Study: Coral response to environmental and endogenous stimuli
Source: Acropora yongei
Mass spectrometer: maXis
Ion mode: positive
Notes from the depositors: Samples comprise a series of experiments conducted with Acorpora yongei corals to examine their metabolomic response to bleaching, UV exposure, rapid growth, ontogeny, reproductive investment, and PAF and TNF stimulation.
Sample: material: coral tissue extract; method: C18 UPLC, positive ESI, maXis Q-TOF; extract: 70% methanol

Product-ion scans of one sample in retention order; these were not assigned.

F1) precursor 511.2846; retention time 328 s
moderate:
147.1173 119.0846 259.2083 161.1329 129.0690 163.1445 149.0968 229.1909 217.1990 149.1317 257.1861 241.2021 105.0693 95.0854 213.1631 181.1003 230.1941 83.9655 117.0719 131.0840 171.1159 509.3217 135.1180 165.0550 174.1417 305.2130 164.1536
intense:
133.1038 173.1346 215.1803 107.0866 145.1009 175.1508 121.1014 159.1164 239.1739

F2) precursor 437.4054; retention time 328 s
moderate:
346.3077 95.0861 420.4049 275.1295 402.3710 165.1777 175.9656 150.1291 105.1118 126.0863 150.9715 237.0656 220.0217 305.1990 263.2437 201.1844 206.0546 184.1717 415.9774 137.1337 215.0612 183.1730 217.1940 247.2070 268.9521 347.2471 355.1498 175.0376 261.1021 343.1797 374.8815 154.1227 220.1398 287.0775
intense:
123.1172 419.3977

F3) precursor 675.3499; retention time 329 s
moderate:
241.1922 257.1908 333.2406 145.0496 351.2526 131.0843 175.1485 147.1197 163.0604 277.2236 133.1039 119.0847 161.1325 213.1673 215.1809 349.2341 239.1767 135.1168 177.1662 159.1181 149.0984 109.1014 199.1476 231.2089 675.3500 675.3425 229.1968 173.1309 187.1028 121.1016 278.2161 163.1505 242.1969 495.2885
intense:
259.2053 673.3444

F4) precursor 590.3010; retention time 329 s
faint:
332.2651 179.1456 347.2584 370.2794 203.1453 205.1557 173.0459 423.3161 129.0888 95.0485 258.1085 337.2514 167.1479 213.1537 120.0891 379.1359 419.3053 424.3071 459.8673 149.0167 178.1078 201.1195
moderate:
184.0718 406.3062 173.0226 503.2709 289.2178 349.2711 331.2620 468.2553 175.1474 407.3079 350.2859 387.3041 467.1998
intense:
405.2988

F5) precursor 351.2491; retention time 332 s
moderate:
121.1049 145.1019 119.0873 131.0857 105.0722 147.1194 149.1322 143.0863 261.2241 260.2099 205.1698 173.1334 172.1165 93.0835 185.1321 199.1465 187.0645 104.8649 149.0960 222.0661 162.1336 163.1515 143.0573 144.0938 179.1407 240.2659 291.2192 294.9533 169.0442 107.0829 120.0890
intense:
133.1008 171.1174 135.1164 161.1328 129.0692

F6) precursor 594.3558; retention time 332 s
faint:
497.1773 358.1487 382.1895 261.0375 389.3051 495.2135 592.2872 395.2648 321.0516 332.1974 361.2020 133.1081 407.3000 155.0826 197.0952 347.1893 406.2123
moderate:
132.1024 469.2613 346.1837 406.3076 306.1597 428.2330 104.1076 184.0735 387.2245 594.3605 576.3506 380.2329 234.1359 176.0930 470.3347 263.2802 427.1811 468.1706
intense:
468.2581

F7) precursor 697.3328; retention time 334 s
faint:
139.0042 264.1271 263.1351 345.2177 315.1351 496.9115 453.2294 351.2749 454.2977 694.3945 577.0098 175.1402 449.2640 394.2370 131.0543 649.8740 217.1206 357.6631 383.2063 437.2018 489.0198 121.0615 275.1195 199.1430 451.2140 536.2980 563.1116 164.0771 235.1329 535.3010 583.2260 589.2451 167.0707 492.2334
moderate:
695.3306
intense:
697.3385

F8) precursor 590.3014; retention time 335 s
faint:
332.2652 205.1613 155.0134 159.0007 264.1291 94.0847 139.0347 255.9885 263.0512 345.1625 289.1481 301.2166 185.0781 306.0339 261.1503 427.9839 258.1071 319.2271
moderate:
503.2791 104.1072 179.1470 504.2797 242.0432 418.2978 406.3058 468.2647 387.2905 485.2686 407.3008 303.2706 175.1490 260.0511 173.0221
intense:
405.2999 331.2630 184.0749

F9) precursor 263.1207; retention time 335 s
moderate:
156.0374 119.0206 147.0318 93.0699 261.1309 158.9999 112.9904 143.0312 147.0747 178.9959 117.0207 119.0857 183.1117 97.0272 173.0125 200.9294 157.0343 135.1170 182.0227 229.0420 128.9847 252.1249 146.1060 212.9533 233.0380 237.0348 244.1282 118.0304 149.0155 222.1796 133.1036 137.0915 155.0084 198.9633 203.0197
intense:
131.0023

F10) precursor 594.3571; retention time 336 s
moderate:
387.2222 104.1067 176.0934 576.3580 510.2810 509.2637 319.1610 307.1535 417.2404 416.2185 428.2270 486.2949 406.3064 250.1279 388.2075 214.1776 388.2186 336.9698 505.2864 520.2749 506.2845 307.2291 234.1353 450.0825 345.1769 389.3091 377.1503 421.2051 259.1280 281.1399 493.7576
intense:
306.1577 293.1478 346.1859 132.1009 468.2572

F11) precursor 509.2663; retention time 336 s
faint:
271.0283 310.9203 297.1312 331.2696 263.1641 295.1551 104.1066 264.1723 175.0716 507.2515 354.2650 406.2405 240.0747 247.1098 488.1970 203.0658 423.2334 176.9780 333.9045 143.0311 185.0747 251.1209 359.2192 392.8827 507.2209 288.0897 181.0814 280.2097 377.2701 140.1421 199.0250 349.8774
moderate:
132.1013 263.1350 314.1712
intense:
509.2730

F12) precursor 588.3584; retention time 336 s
faint:
405.2950 158.9970 370.4439 503.2740 191.1808 179.1530 409.2545 105.1076 264.1367 231.1793 185.0787 485.2785 219.0190 486.2773 289.1479 366.8979 99.0835 311.0536 398.8856 149.0983 173.0222 349.1779 147.1156 69.9497 187.1490 279.1421 240.0994 346.2524 406.1683
moderate:
104.1063 588.3658 406.3095 387.2843 331.2618 570.3599
intense:
184.0749
